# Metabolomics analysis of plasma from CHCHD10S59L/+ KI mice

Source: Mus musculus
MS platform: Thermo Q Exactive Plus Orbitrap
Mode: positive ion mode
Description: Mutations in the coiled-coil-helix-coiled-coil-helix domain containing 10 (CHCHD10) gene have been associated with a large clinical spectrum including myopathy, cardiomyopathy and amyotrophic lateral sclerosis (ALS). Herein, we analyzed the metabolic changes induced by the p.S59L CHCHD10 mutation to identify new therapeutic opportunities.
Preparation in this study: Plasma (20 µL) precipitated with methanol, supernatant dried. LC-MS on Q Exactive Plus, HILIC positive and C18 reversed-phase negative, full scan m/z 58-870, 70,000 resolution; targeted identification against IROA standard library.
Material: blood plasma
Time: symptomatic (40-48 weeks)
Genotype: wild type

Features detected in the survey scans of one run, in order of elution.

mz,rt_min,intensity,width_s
469.789,12.23,6.7e5,5
143.997,12.23,4.9e5,21
72.082,12.23,4.3e5,3
112.076,12.24,5.3e5,2
61.041,12.24,5.2e5,8
470.291,12.24,4.2e5,5
113.964,12.28,4.0e5,50
342.140,12.29,4.4e5,1
208.040,12.29,4.3e5,61
119.090,12.30,3.9e5,3
112.076,12.33,5.6e5,5
119.090,12.33,4.0e5,7
143.997,12.35,4.8e5,2
450.190,12.35,3.1e5,4
410.195,12.35,2.7e5,4
441.758,12.36,3.7e5,9
143.997,12.38,4.5e5,20
414.190,12.40,3.7e5,4
408.179,12.42,1.0e6,6
148.043,12.43,6.8e5,4
205.082,12.43,5.2e5,6
132.066,12.43,2.9e5,239
61.041,12.44,5.2e5,8
452.206,12.46,3.6e5,5
455.774,12.47,1.2e6,6
184.170,12.47,2.3e5,6
120.102,12.51,3.5e5,95
422.195,12.52,1.1e6,4
102.092,12.56,3.7e5,43
436.175,12.60,2.6e5,4
441.758,12.61,4.4e5,7
489.769,12.61,2.3e5,7
449.769,12.62,2.3e5,12
448.766,12.64,1.3e6,12
427.742,12.64,1.2e6,11
480.201,12.66,4.0e5,5
112.076,12.66,5.7e5,48
447.758,12.69,3.2e5,14
72.082,12.70,4.2e5,89
266.160,12.71,6.9e5,4
230.151,12.72,6.3e5,5
424.174,12.72,3.4e5,5
394.164,12.77,8.9e5,5
435.753,12.79,2.6e5,13
434.750,12.80,1.6e6,14
482.216,12.80,2.4e5,3
438.190,12.84,9.1e5,5
114.067,12.84,2.7e5,139
427.742,12.85,1.4e6,7
61.041,12.87,5.8e5,60
328.153,12.87,4.7e5,4
408.179,12.88,7.8e5,4
244.166,12.91,4.0e5,5
449.268,12.93,3.8e5,10
384.179,12.94,1.0e6,5
113.964,13.04,3.5e5,17
119.090,13.10,4.0e5,75
95.061,13.15,6.5e5,5
434.750,13.18,1.1e6,10
382.164,13.20,9.3e5,4
400.211,13.21,1.1e6,4
219.098,13.21,8.1e5,6
244.166,13.21,3.7e5,6
420.753,13.22,2.7e5,4
102.092,13.23,3.7e5,32
355.012,13.25,2.9e5,10
113.108,13.25,3.7e5,7
112.076,13.31,5.5e5,15
60.045,13.35,5.1e5,29
102.092,13.36,3.5e5,3
60.045,13.38,4.5e5,48
413.745,13.40,3.0e5,4
114.092,13.43,5.4e5,77
112.076,13.45,5.6e5,9
370.164,13.45,4.2e5,6
354.013,13.47,2.7e5,5
144.983,13.49,8.3e5,95
113.964,13.50,3.6e5,13
114.067,13.50,3.0e5,17
100.076,13.50,3.3e5,29
61.041,13.51,5.1e5,3
157.080,13.53,5.4e5,14
74.061,13.53,5.7e5,33
265.192,13.54,2.5e5,8
368.148,13.55,1.1e6,5
372.143,13.56,9.5e5,4
104.071,13.56,2.6e5,36
158.093,13.57,4.1e5,5
70.066,13.57,4.3e5,104
314.137,13.58,4.3e5,5
176.117,13.58,2.9e5,5
130.098,13.59,2.4e5,6
114.092,13.60,5.0e5,4
352.017,13.62,3.7e5,7
353.011,13.63,3.9e5,6
288.156,13.64,1.3e6,4
384.179,13.64,4.6e5,4
428.169,13.65,3.0e5,4
114.092,13.69,5.1e5,171
120.102,13.71,3.0e5,5
113.964,13.71,3.0e5,9
100.076,13.75,3.5e5,32
102.092,13.77,3.6e5,118
386.195,13.78,2.9e5,4
72.082,13.78,3.4e5,2
358.127,13.80,5.1e5,4
356.148,13.90,8.1e5,6
74.061,13.93,5.1e5,53
147.113,14.01,6.6e5,12
120.102,14.09,3.4e5,49
147.113,14.12,3.9e5,7
185.056,14.19,8.3e5,5
332.039,14.25,8.4e5,5
295.006,14.25,2.4e5,6
496.341,14.27,2.4e5,3
70.066,14.29,5.3e5,39
133.098,14.29,8.9e5,6
115.087,14.29,3.0e5,7
288.156,14.31,1.3e6,5
104.071,14.32,2.5e5,36
119.090,14.34,3.9e5,54
61.041,14.37,5.3e5,61
146.981,14.40,3.3e5,21
130.159,14.49,2.7e5,467
240.100,14.54,8.9e5,5
100.076,14.61,3.3e5,24
74.061,14.62,5.5e5,22
129.103,14.62,2.5e5,6
84.082,14.63,1.1e6,5
256.095,14.67,5.8e5,5
112.076,14.67,5.7e5,170
203.151,14.69,5.6e5,6
60.045,14.71,4.5e5,40
558.795,14.73,2.8e5,9
104.071,14.75,2.6e5,83
100.076,14.76,3.5e5,65
125.987,14.77,3.1e5,92
119.090,14.78,4.5e5,59
61.041,14.79,5.1e5,81
162.113,14.79,4.4e5,2
494.813,14.79,4.4e5,2
113.964,14.79,3.2e5,104
303.885,14.79,3.2e5,2
471.797,14.79,3.1e5,1
144.102,14.79,2.7e5,5
70.066,14.87,3.4e5,53
309.166,14.99,2.5e5,10
191.139,15.01,2.3e5,6
203.151,15.02,1.6e6,6
362.232,15.05,2.6e5,4
120.102,15.06,3.6e5,45
72.082,15.08,5.1e5,121
124.087,15.11,5.9e5,33
170.093,15.13,1.5e6,20
184.170,15.16,2.3e5,9
120.102,15.36,2.7e5,1
187.072,15.38,1.4e6,6
161.129,15.40,8.6e5,6
60.045,15.42,4.7e5,32
102.092,15.65,3.6e5,22
120.102,15.70,3.2e5,31
70.066,15.71,3.3e5,19
74.061,15.78,5.2e5,70
170.093,15.78,1.7e6,10
102.092,15.82,3.3e5,8
177.087,15.85,1.8e6,37
276.005,15.85,4.2e5,44
70.066,15.90,3.3e5,22
120.102,15.90,3.0e5,2
113.964,15.96,4.0e5,53
494.813,15.96,6.5e5,2
104.108,15.96,5.8e5,2
162.113,15.96,5.4e5,2
471.797,15.96,5.2e5,2
303.885,15.96,4.0e5,1
144.102,15.96,3.6e5,2
470.813,15.96,3.5e5,1
186.957,15.96,2.7e5,2
453.786,15.96,2.6e5,2
116.082,15.96,2.5e5,1
512.824,15.96,2.3e5,2
188.176,16.02,2.8e5,5
60.045,16.11,4.9e5,47
72.082,16.21,3.7e5,14
60.045,16.24,4.4e5,2
61.041,16.25,4.9e5,29
60.045,16.26,4.1e5,3
102.092,16.26,3.3e5,24
383.735,16.31,3.2e5,5
376.728,16.32,4.2e5,5
70.066,16.35,3.2e5,10
120.102,16.35,3.4e5,27
104.071,16.36,2.4e5,27
72.082,16.38,3.0e5,1
158.154,16.39,4.5e5,441
61.041,16.40,4.9e5,3
100.076,16.40,3.9e5,86
102.092,16.40,3.5e5,29
125.000,16.40,3.9e5,2
98.985,16.41,3.0e5,6
